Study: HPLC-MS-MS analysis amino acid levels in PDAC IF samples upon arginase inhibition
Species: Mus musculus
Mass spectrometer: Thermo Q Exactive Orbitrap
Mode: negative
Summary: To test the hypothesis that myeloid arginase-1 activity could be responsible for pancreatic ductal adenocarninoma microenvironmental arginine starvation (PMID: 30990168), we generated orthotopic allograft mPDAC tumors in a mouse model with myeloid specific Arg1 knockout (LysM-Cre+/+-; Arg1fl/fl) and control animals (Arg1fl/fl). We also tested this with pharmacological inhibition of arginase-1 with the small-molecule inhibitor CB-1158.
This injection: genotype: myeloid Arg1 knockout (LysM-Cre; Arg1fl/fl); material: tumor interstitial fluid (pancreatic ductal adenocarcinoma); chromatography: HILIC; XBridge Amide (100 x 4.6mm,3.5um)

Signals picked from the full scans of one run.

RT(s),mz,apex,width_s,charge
786,98.967,4.6e5,17,-
786,126.905,2.4e5,122,-
786,125.900,3.2e4,32,-
788,142.999,9.8e4,20,-
788,141.011,5.3e4,25,-
789,121.029,6.8e5,15,-
791,135.030,4.1e4,22,-
793,75.009,3.5e5,16,-
793,89.034,3.8e4,9,-
793,141.063,2.0e4,39,-
794,74.025,5.0e5,15,1
794,73.030,4.1e5,14,-
794,98.967,4.1e5,6,-
796,141.011,5.9e4,46,-
796,156.984,3.3e4,78,-
796,88.635,2.9e4,18,-
799,89.015,4.0e4,20,-
799,119.030,2.6e4,57,-
800,89.417,2.8e4,26,-
803,75.009,3.7e5,11,-
803,146.966,1.1e5,60,-
803,236.953,4.6e4,87,-
803,119.039,2.6e4,51,-
805,142.999,8.0e4,18,-
806,89.201,3.0e4,18,-
808,103.040,7.6e5,23,-
809,73.030,3.8e5,6,-
809,92.035,1.2e5,147,-
809,135.030,3.7e4,35,-
811,293.028,1.5e5,81,-
811,320.048,4.4e4,54,-
811,89.037,2.5e4,9,-
811,253.978,2.3e4,68,-
815,75.009,3.9e5,12,-
819,103.040,8.0e5,9,-
820,73.030,4.1e5,12,-
820,89.047,7.8e4,43,-
820,142.999,6.3e4,23,-
820,89.034,4.0e4,25,-
820,114.936,2.9e4,22,-
820,332.952,2.0e4,71,-
822,89.113,5.9e4,11,-
823,89.200,4.0e4,15,-
823,61.020,2.9e4,8,-
825,89.034,4.0e4,17,-
828,178.840,4.9e4,69,-
828,119.039,2.8e4,57,-
829,103.040,7.9e5,11,-
829,75.009,4.3e5,19,1
829,73.030,3.7e5,9,-
829,122.025,6.8e4,197,-
831,176.843,1.2e5,75,-
831,178.843,9.1e4,71,-
832,268.779,4.8e4,81,-
834,111.020,4.1e5,87,-
834,278.000,1.1e5,68,-
834,89.003,7.1e4,17,-
834,89.113,5.7e4,11,-
834,270.778,5.3e4,81,-
834,141.011,5.0e4,43,-
835,92.035,1.5e5,22,-
835,88.635,2.1e4,20,-
835,89.417,2.1e4,26,-
837,250.982,6.1e5,80,-
837,252.978,2.7e5,69,-
837,295.025,8.4e4,65,-
837,328.959,7.6e4,66,1
837,180.840,6.8e4,80,-
837,89.015,4.9e4,37,-
837,88.849,3.7e4,29,-
837,125.900,3.7e4,49,-
837,272.776,2.0e4,18,-
842,119.030,2.9e4,8,-
843,103.040,7.9e5,8,-
843,73.030,3.8e5,15,-
843,89.035,4.6e4,31,-
848,90.028,7.1e5,8,-
848,92.035,1.6e5,11,-
848,89.201,6.3e4,14,-
848,88.849,5.7e4,29,-
848,88.937,4.2e4,15,-
849,119.031,2.8e4,26,-
854,89.047,7.9e4,29,-
854,89.015,4.2e4,31,-
854,125.900,3.7e4,34,-
855,156.985,3.1e4,38,-
857,142.998,3.7e4,8,-
857,88.996,2.4e4,20,-
859,129.019,4.3e5,15,-
860,75.009,4.7e5,20,-
860,89.002,7.9e4,15,-
860,88.937,2.1e4,15,-
860,89.036,2.1e4,23,-
865,142.999,4.0e4,11,-
868,75.009,4.7e5,11,-
868,92.035,1.7e5,21,-
869,117.019,4.3e5,257,-
871,89.035,6.3e4,8,-
872,60.020,2.3e4,8,-
874,138.093,6.1e5,6,-
874,142.999,4.6e4,6,-
874,121.014,2.6e4,14,-
878,73.030,3.9e5,15,-
878,89.034,4.6e4,11,-
880,75.009,4.9e5,12,-
883,156.984,3.2e4,21,-
884,89.047,7.5e4,12,-
889,89.002,8.1e4,6,-
889,121.030,7.1e4,8,-
891,142.999,4.8e4,18,-
894,129.056,4.5e5,115,-
895,89.002,8.3e4,9,-
895,89.034,4.2e4,14,-
